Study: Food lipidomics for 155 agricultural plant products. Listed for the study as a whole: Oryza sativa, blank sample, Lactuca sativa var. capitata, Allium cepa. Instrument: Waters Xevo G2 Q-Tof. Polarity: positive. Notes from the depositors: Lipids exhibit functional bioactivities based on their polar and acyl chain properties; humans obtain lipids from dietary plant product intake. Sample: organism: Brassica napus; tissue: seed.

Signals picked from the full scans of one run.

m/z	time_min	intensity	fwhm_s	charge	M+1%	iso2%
293.1759	7.66	5.4e2	27	-	-	-
433.3400	7.66	5.1e2	11	-	-	-
922.3045	7.66	5.0e2	7	-	-	-
979.8061	7.66	3.4e2	11	-	-	-
519.2892	7.66	3.1e2	11	-	-	-
1100.9610	7.66	3.1e2	16	-	-	-
1085.9556	7.68	6.7e2	18	-	-	-
778.6725	7.68	6.6e2	18	-	-	-
677.5800	7.68	5.7e2	7	-	-	-
428.3954	7.68	5.3e2	9	-	-	-
127.1120	7.68	3.4e2	21	-	-	-
1057.8927	7.71	1.8e3	15	-	-	-
251.1823	7.71	1.8e3	12	-	-	-
735.6276	7.71	1.7e3	6	-	-	-
933.8032	7.71	1.0e3	17	-	-	-
1029.8656	7.71	9.8e2	9	-	-	-
1037.8183	7.71	8.6e2	11	-	-	-
817.7047	7.71	8.1e2	11	-	-	-
792.6942	7.71	4.6e2	9	-	-	-
909.7946	7.74	1.3e3	15	-	-	-
855.7235	7.74	1.2e3	7	1	42	-
1082.9039	7.74	1.1e3	9	-	-	-
955.8004	7.74	7.6e2	6	-	-	-
778.6952	7.74	7.3e2	12	-	-	-
393.2924	7.74	5.7e2	21	-	-	-
1049.8799	7.76	1.9e3	8	-	-	-
149.0239	7.76	1.7e3	70	-	-	-
994.8550	7.76	1.2e3	14	-	-	-
1025.8797	7.76	7.3e2	10	-	-	-
954.7919	7.76	6.0e2	18	-	-	-
880.7516	7.76	4.5e2	12	-	-	-
1020.8895	7.78	1.9e3	10	-	-	-
957.8076	7.78	1.8e3	15	-	-	-
932.8185	7.78	1.3e3	13	-	-	-
991.7557	7.78	9.6e2	16	-	-	-
993.8130	7.78	7.4e2	12	-	-	-
114.0873	7.78	7.4e2	12	-	-	-
449.3393	7.78	7.2e2	14	-	-	-
237.1686	7.78	6.9e2	39	-	-	-
957.8553	7.81	1.4e3	9	-	-	-
1045.8154	7.81	9.0e2	8	-	-	-
1047.8335	7.81	9.0e2	10	-	-	-
519.2987	7.81	3.8e2	8	-	-	-
279.1583	7.84	1.2e3	12	-	-	-
338.3409	7.84	6.7e2	23	-	-	-
884.7634	7.84	4.0e2	13	-	-	-
164.9566	7.84	4.0e2	20	-	-	-
198.1543	7.84	3.7e2	10	-	-	-
754.6846	7.88	1.6e3	13	-	-	-
749.6599	7.88	1.1e3	8	-	-	-
985.8651	7.88	9.7e2	8	-	-	-
151.0956	7.88	9.3e2	32	-	-	-
1081.9279	7.88	4.2e2	24	-	-	-
1068.9274	7.88	3.7e2	14	-	-	-
922.8368	7.91	7.7e2	14	-	-	-
1039.9056	7.91	6.5e2	13	-	-	-
1063.8058	7.91	6.1e2	12	-	-	-
182.1911	7.91	5.5e2	13	-	-	-
1019.8158	7.91	5.0e2	12	-	-	-
163.1329	7.91	4.7e2	20	-	-	-
900.7124	7.94	1.3e3	8	-	-	-
951.7981	7.94	1.3e3	12	1	61	32
1061.9280	7.94	1.1e3	18	-	-	-
1088.9037	7.94	8.0e2	12	-	-	-
166.9556	7.94	6.8e2	18	-	-	-
1008.8723	7.94	6.4e2	8	-	-	-
1063.9193	7.94	4.0e2	24	-	-	-
977.8155	7.98	1.9e3	10	-	-	-
780.7001	7.98	1.8e3	19	-	-	-
420.3134	7.98	1.3e3	12	-	-	-
916.6907	7.98	1.2e3	8	-	-	-
1088.9561	7.98	1.0e3	21	-	-	-
149.0217	7.98	9.8e2	14	-	-	-
831.7378	7.98	8.1e2	8	-	-	-
1064.8779	7.98	7.1e2	14	-	-	-
930.8228	8.01	1.4e3	20	1	55	-
979.8256	8.01	9.6e2	8	-	-	-
978.8380	8.01	8.1e2	15	-	-	-
1054.2909	8.01	5.5e2	18	-	-	-
781.7207	8.04	1.5e3	16	-	-	-
971.5864	8.04	7.2e2	8	-	-	-
1028.8638	8.04	5.6e2	19	-	-	-
1073.9561	8.04	5.1e2	16	-	-	-
199.1751	8.04	3.6e2	14	-	-	-
956.8125	8.08	1.8e3	20	-	-	-
882.7517	8.08	1.6e3	22	-	-	-
1033.8900	8.08	1.5e3	6	-	-	-
1072.9311	8.08	1.3e3	23	1	51	-
983.8305	8.08	9.3e2	8	-	-	-
309.2302	8.08	6.7e2	22	-	-	-
1020.8191	8.08	6.5e2	16	-	-	-
1066.9121	8.08	5.4e2	8	-	-	-
1065.9237	8.08	5.0e2	14	-	-	-
1104.9593	8.08	4.4e2	16	-	-	-
1049.8425	8.11	1.4e3	10	-	-	-
807.7135	8.11	9.5e2	12	-	-	-
228.2049	8.11	7.5e2	12	-	-	-
887.7615	8.11	6.8e2	17	-	-	-
449.3334	8.11	5.9e2	26	-	-	-
428.3815	8.11	3.9e2	10	-	-	-
1054.8966	8.15	1.4e3	14	-	-	-
953.8155	8.15	1.3e3	21	-	-	-
1037.9239	8.15	9.0e2	8	-	-	-
477.3649	8.15	6.5e2	33	-	-	-
444.4085	8.15	5.0e2	10	-	-	-
1089.9355	8.15	4.9e2	24	-	-	-
955.8185	8.15	3.9e2	14	-	-	-
190.9621	8.18	1.2e3	14	-	-	-
884.7417	8.21	1.3e3	16	-	-	-
833.7459	8.25	1.6e3	12	-	-	-
1068.9283	8.25	1.5e3	8	-	-	-
951.8306	8.25	1.5e3	14	-	-	-
959.8381	8.25	1.0e3	12	-	-	-
988.8763	8.28	1.7e3	20	-	-	-
1031.8473	8.28	1.0e3	12	-	-	-
977.7865	8.28	7.2e2	14	-	-	-
754.7022	8.28	4.4e2	10	-	-	-
205.0896	8.28	4.0e2	18	-	-	-
1053.9014	8.32	1.4e3	8	-	-	-
1074.9500	8.32	8.9e2	20	-	-	-
371.3186	8.32	8.1e2	14	-	-	-
418.2375	8.32	6.8e2	14	-	-	-
111.0915	8.32	4.4e2	20	-	-	-
420.3204	8.35	1.4e3	47	-	-	-
171.1497	8.35	1.3e3	26	-	-	-
1001.7876	8.35	1.1e3	7	-	-	-
1047.8288	8.35	1.0e3	8	-	-	-
980.8386	8.35	8.6e2	24	-	-	-
199.1698	8.35	5.5e2	14	-	-	-
783.7110	8.39	1.8e3	14	-	-	-
1015.9057	8.39	1.5e3	14	-	-	-
1006.8673	8.39	1.1e3	14	-	-	-
151.0965	8.39	8.0e2	28	-	-	-
114.0966	8.39	5.6e2	11	-	-	-
416.3730	8.39	3.4e2	39	-	-	-
851.7051	8.42	1.6e3	7	-	-	-
399.3438	8.42	1.2e3	84	-	-	-
171.1305	8.42	4.1e2	30	-	-	-
444.4016	8.42	4.0e2	14	-	-	-
279.1618	8.44	8.8e2	24	-	-	-
1008.8626	8.44	8.1e2	36	-	-	-
1011.8828	8.48	1.6e3	10	1	78	-
988.8608	8.48	1.5e3	20	-	-	-
1073.9216	8.48	1.2e3	12	-	-	-
961.8362	8.48	4.1e2	18	-	-	-
989.8454	8.51	1.5e3	10	-	-	-
1071.9603	8.51	1.4e3	8	-	-	-
1016.9074	8.55	1.7e3	14	-	-	-
207.1613	8.55	7.7e2	16	-	-	-
1009.8853	8.55	5.0e2	16	-	-	-
1016.8833	8.58	1.3e3	12	-	-	-
797.7532	8.58	1.1e3	24	-	-	-
955.8266	8.58	7.5e2	10	-	-	-
919.6946	8.62	1.3e3	12	-	-	-
156.1146	8.62	5.6e2	12	-	-	-
949.8577	8.65	1.1e3	21	-	-	-
1004.8038	8.65	1.1e3	15	-	-	-
228.1961	8.65	8.5e2	17	-	-	-
987.8542	8.68	1.9e3	6	-	-	-
1046.9242	8.68	1.2e3	14	-	-	-
449.3365	8.68	6.0e2	40	-	-	-
428.3861	8.68	3.8e2	31	-	-	-
420.3095	8.72	1.4e3	15	-	-	-
1114.9365	8.72	9.0e2	12	1	100	-
1129.9758	8.72	6.0e2	22	-	-	-
252.1919	8.72	4.7e2	25	-	-	-
114.0919	8.72	4.3e2	37	-	-	-
782.7274	8.72	4.3e2	17	-	-	-
444.4084	8.72	3.8e2	21	-	-	-
1035.8802	8.76	1.9e3	10	-	-	-
853.7251	8.76	1.9e3	8	1	54	-
1017.9093	8.76	1.2e3	10	-	-	-
1051.8698	8.76	8.8e2	19	-	-	-
1010.8667	8.76	6.7e2	10	-	-	-
338.3443	8.76	4.9e2	19	-	-	-
964.8486	8.79	1.9e3	15	-	-	-
1034.8650	8.79	1.8e3	15	-	-	-
1007.8600	8.79	9.1e2	15	-	-	-
1050.8727	8.79	7.1e2	23	-	-	-
167.0339	8.79	4.9e2	21	-	-	-
864.7633	8.79	4.5e2	13	-	-	-
1041.6965	8.83	7.1e2	13	-	-	-
1081.9140	8.83	5.1e2	17	-	-	-
1052.9077	8.86	1.3e3	19	-	-	-
1097.9831	8.86	8.1e2	12	-	-	-
149.0220	8.86	7.2e2	10	-	-	-
944.8196	8.89	1.4e3	8	-	-	-
978.8239	8.89	9.6e2	21	-	-	-
1053.9277	8.89	8.5e2	12	-	-	-
1074.9443	8.89	7.4e2	16	-	-	-
1018.9058	8.89	6.7e2	35	-	-	-
102.0918	8.89	5.2e2	35	-	-	-
237.1711	8.89	5.2e2	38	-	-	-
293.2011	8.89	4.6e2	12	-	-	-
985.8564	8.89	4.5e2	10	-	-	-
922.7316	8.93	1.3e3	10	-	-	-
956.8581	8.97	9.7e2	12	-	-	-
1014.8811	8.97	8.4e2	10	-	-	-
117.0906	8.97	5.5e2	19	-	-	-
371.3118	8.97	4.9e2	13	-	-	-
433.3280	8.97	4.6e2	19	-	-	-
1011.8792	9.00	1.3e3	17	-	-	-
427.3778	9.00	1.2e3	59	-	-	-
796.7259	9.00	8.1e2	25	-	-	-
984.8527	9.00	7.5e2	23	-	-	-
309.2239	9.00	6.4e2	31	-	-	-
144.9817	9.00	3.2e2	12	-	-	-
193.1435	9.03	1.0e3	29	-	-	-
149.0235	9.03	9.2e2	25	-	-	-
1037.8914	9.03	6.0e2	15	-	-	-
1024.8702	9.03	4.7e2	15	-	-	-
251.1847	9.07	1.9e3	58	-	-	-
996.8475	9.07	1.6e3	19	1	46	-
1006.9254	9.07	5.3e2	21	-	-	-
199.1687	9.07	5.0e2	17	-	-	-
1047.8370	9.13	1.8e3	9	-	-	-
1082.9299	9.13	1.6e3	11	-	-	-
1016.9011	9.13	1.3e3	23	-	-	-
1096.9568	9.13	1.2e3	11	-	-	-
1029.6682	9.13	6.4e2	11	-	-	-
973.7702	9.17	1.3e3	9	1	75	-
1043.9329	9.17	1.2e3	11	-	-	-
1027.6537	9.17	8.6e2	9	-	-	-
1023.8768	9.17	5.7e2	11	-	-	-
1073.9705	9.17	5.6e2	17	-	-	-
392.2866	9.21	1.5e3	42	-	-	-
920.8237	9.21	9.7e2	11	-	-	-
1007.8602	9.21	7.6e2	21	-	-	-
1022.8942	9.21	7.1e2	13	-	-	-
151.0949	9.21	5.2e2	42	-	-	-
810.7589	9.21	4.6e2	11	-	-	-
1052.9138	9.24	1.4e3	17	-	-	-
839.7794	9.24	6.6e2	19	-	-	-
293.1810	9.24	4.6e2	11	-	-	-
782.7175	9.24	4.0e2	25	-	-	-
924.7556	9.28	1.3e3	8	-	-	-
986.8885	9.28	8.0e2	13	-	-	-
903.9858	9.31	1.6e3	10	-	-	-
195.1203	9.31	7.0e2	19	-	-	-
864.8035	9.34	1.8e3	11	-	-	-
838.7847	9.34	1.8e3	13	-	-	-
950.7660	9.34	1.6e3	11	-	-	-
195.1232	9.34	9.7e2	15	-	-	-
166.9562	9.34	3.4e2	12	-	-	-
935.7885	9.38	1.2e3	15	-	-	-
865.7856	9.38	1.0e3	21	-	-	-
928.3311	9.38	8.1e2	9	-	-	-
999.8690	9.42	2.0e3	11	-	-	-
930.6692	9.42	1.9e3	13	-	-	-
1059.9351	9.42	1.8e3	11	-	-	-
1002.8865	9.42	1.8e3	11	-	-	-
934.8195	9.42	1.5e3	15	-	-	-
401.2134	9.42	4.6e2	42	-	-	-
1047.7049	9.42	3.3e2	15	-	-	-
928.5436	9.45	1.9e3	11	-	-	-
1017.6957	9.45	1.5e3	13	1	60	99
931.7019	9.45	1.2e3	9	-	-	-
1062.9842	9.45	8.6e2	10	-	-	-
1012.8719	9.45	6.0e2	17	-	-	-
102.0923	9.45	5.6e2	25	-	-	-
1043.7141	9.49	1.7e3	8	-	-	-
938.8223	9.49	1.1e3	13	-	-	-
1097.7161	9.49	6.0e2	13	-	-	-
198.1593	9.52	4.0e2	8	-	-	-
103.1127	9.55	9.2e2	59	-	-	-
207.1587	9.55	6.1e2	34	-	-	-
824.7691	9.55	4.6e2	15	-	-	-
338.3359	9.55	3.9e2	21	-	-	-
852.7973	9.59	1.7e3	13	1	48	-
149.0206	9.59	1.1e3	19	-	-	-
920.8288	9.59	8.0e2	13	-	-	-
876.7847	9.59	5.1e2	13	-	-	-
1033.8829	9.59	3.7e2	21	-	-	-
428.3793	9.59	3.3e2	11	-	-	-
1095.9334	9.63	8.5e2	19	-	-	-
228.1947	9.63	8.4e2	15	-	-	-
796.7371	9.63	5.1e2	21	-	-	-
808.7344	9.63	4.0e2	23	-	-	-
449.3350	9.66	8.7e2	15	-	-	-
418.2493	9.66	3.6e2	11	-	-	-
1061.9505	9.70	1.8e3	10	-	-	-
1004.8840	9.70	1.0e3	19	-	-	-
187.1275	9.70	4.1e2	27	-	-	-
1018.8980	9.73	9.3e2	10	-	-	-
1019.7142	9.76	1.6e3	8	-	-	-
657.5805	9.76	9.1e2	9	-	-	-
1042.9638	9.76	4.4e2	23	-	-	-
1012.8915	9.80	1.3e3	15	-	-	-
1087.9965	9.80	7.2e2	23	-	-	-
1041.9179	9.80	5.7e2	15	-	-	-
237.1678	9.83	4.6e2	23	-	-	-
977.7857	9.87	1.8e3	9	-	-	-
958.1900	9.87	1.6e3	11	-	-	-
1042.9010	9.87	1.3e3	11	-	-	-
892.8299	9.87	1.1e3	15	-	-	-
171.1506	9.87	8.3e2	38	-	-	-
151.0998	9.87	3.9e2	15	-	-	-
1126.7612	9.91	1.1e3	8	-	-	-
1067.9462	9.91	5.5e2	13	1	76	-
309.2265	9.91	4.1e2	11	-	-	-
1055.9155	9.94	7.0e2	6	-	-	-
371.3140	9.94	4.9e2	23	-	-	-
167.0311	9.94	3.3e2	15	-	-	-
103.1104	10.01	1.2e3	28	-	-	-
1039.9147	10.01	1.1e3	10	-	-	-
1124.9688	10.04	1.8e3	7	-	-	-
418.2429	10.04	5.0e2	15	-	-	-
939.8306	10.08	1.5e3	15	-	-	-
228.1939	10.08	7.9e2	25	-	-	-
399.3444	10.08	5.7e2	15	-	-	-
824.7655	10.08	4.5e2	9	-	-	-
1032.9102	10.15	1.0e3	13	-	-	-
1037.9183	10.19	1.6e3	21	-	-	-
195.1227	10.19	8.8e2	40	-	-	-
1090.9769	10.19	7.1e2	13	-	-	-
151.0956	10.19	7.1e2	21	-	-	-
1059.9439	10.26	1.1e3	9	-	-	-
1073.9408	10.26	6.0e2	11	-	-	-
1040.9285	10.29	1.6e3	9	-	-	-
309.2235	10.29	4.0e2	16	-	-	-
1009.8844	10.37	1.1e3	11	-	-	-
991.4304	10.37	5.5e2	11	-	-	-
994.8875	10.40	1.9e3	11	-	-	-
991.1732	10.40	3.4e2	18	-	-	-
1154.7755	10.43	1.2e3	7	1	68	-
1014.2456	10.43	9.3e2	9	-	-	-
1153.7696	10.43	5.2e2	9	-	-	-
1129.9913	10.43	5.0e2	11	-	-	-
1010.3964	10.45	1.8e3	11	-	-	-
1065.9389	10.45	1.3e3	9	-	-	-
1082.9631	10.45	1.3e3	9	-	-	-
994.8636	10.45	1.1e3	11	-	-	-
1086.9353	10.45	3.5e2	16	-	-	-
1066.9567	10.48	1.1e3	11	-	-	-
193.1409	10.48	9.7e2	17	-	-	-
1084.9724	10.48	5.1e2	11	-	-	-
1096.9582	10.48	5.0e2	11	-	-	-
149.0239	10.51	1.1e3	10	-	-	-
399.3448	10.51	1.0e3	11	-	-	-
371.3104	10.51	9.7e2	15	-	-	-
151.0983	10.51	8.6e2	23	-	-	-
1077.9638	10.55	1.1e3	11	-	-	-
420.3155	10.55	1.0e3	30	-	-	-
976.8848	10.55	7.8e2	11	-	-	-
228.1967	10.55	7.8e2	8	-	-	-
193.1438	10.55	6.6e2	18	-	-	-
171.1456	10.58	9.5e2	15	-	-	-
989.7828	10.62	1.4e3	11	-	-	-
1078.7745	10.62	1.3e3	8	-	-	-
1043.9285	10.62	1.1e3	8	-	-	-
1105.0055	10.62	1.1e3	8	-	-	-
1128.7781	10.62	5.1e2	8	-	-	-
102.0916	10.62	3.4e2	24	-	-	-
1097.9754	10.69	1.0e3	25	-	-	-
399.3357	10.69	6.0e2	7	-	-	-
1098.9971	10.69	5.0e2	12	-	-	-
1018.7803	10.69	4.8e2	16	-	-	-
1019.0549	10.69	3.6e2	14	-	-	-
1012.0598	10.72	1.4e3	10	-	-	-
1100.9732	10.72	8.7e2	14	1	49	-
1083.9725	10.76	1.7e3	18	-	-	-
1156.7954	10.76	1.1e3	12	1	55	-
658.5808	10.76	9.6e2	8	-	-	-
1084.9576	10.79	1.3e3	16	-	-	-
994.6252	10.79	5.9e2	14	-	-	-
1010.9174	10.82	1.5e3	26	-	-	-
1087.9732	10.82	1.0e3	6	-	-	-
129.1052	10.82	6.2e2	16	-	-	-
228.1931	10.86	8.9e2	6	-	-	-
392.2962	10.86	6.6e2	19	-	-	-
1059.8647	10.89	1.9e3	8	-	-	-
1155.0299	10.89	1.4e3	10	-	-	-
427.3798	10.89	1.2e3	22	-	-	-
1034.8433	10.89	8.7e2	19	-	-	-
207.1589	10.89	5.4e2	14	-	-	-
1126.9898	10.89	3.4e2	19	-	-	-
948.8877	10.92	1.3e3	14	-	-	-
151.0965	10.92	1.0e3	10	-	-	-
195.1201	10.92	6.8e2	21	-	-	-
309.2244	10.92	6.0e2	31	-	-	-
167.0339	10.92	3.4e2	14	-	-	-
449.3400	10.96	1.0e3	10	-	-	-
279.1577	10.96	7.3e2	19	-	-	-
251.1855	11.00	1.8e3	98	-	-	-
392.2799	11.00	1.2e3	18	-	-	-
399.3436	11.00	1.0e3	17	-	-	-
1064.9421	11.00	6.9e2	6	-	-	-
418.2412	11.00	4.3e2	33	-	-	-
157.1375	11.00	3.2e2	10	-	-	-
1021.8794	11.02	1.9e3	6	-	-	-
1085.9793	11.06	1.7e3	8	-	-	-
1102.9931	11.06	1.0e3	13	1	86	-
988.7234	11.06	1.0e3	9	-	-	-
1060.9600	11.06	5.0e2	10	-	-	-
1022.9000	11.06	3.8e2	17	-	-	-
1016.4983	11.08	7.6e2	15	-	-	-
1088.9613	11.08	7.2e2	17	-	-	-
1158.7896	11.08	6.2e2	14	-	-	-
1013.3534	11.08	5.5e2	13	-	-	-
1116.9942	11.08	4.9e2	21	-	-	-
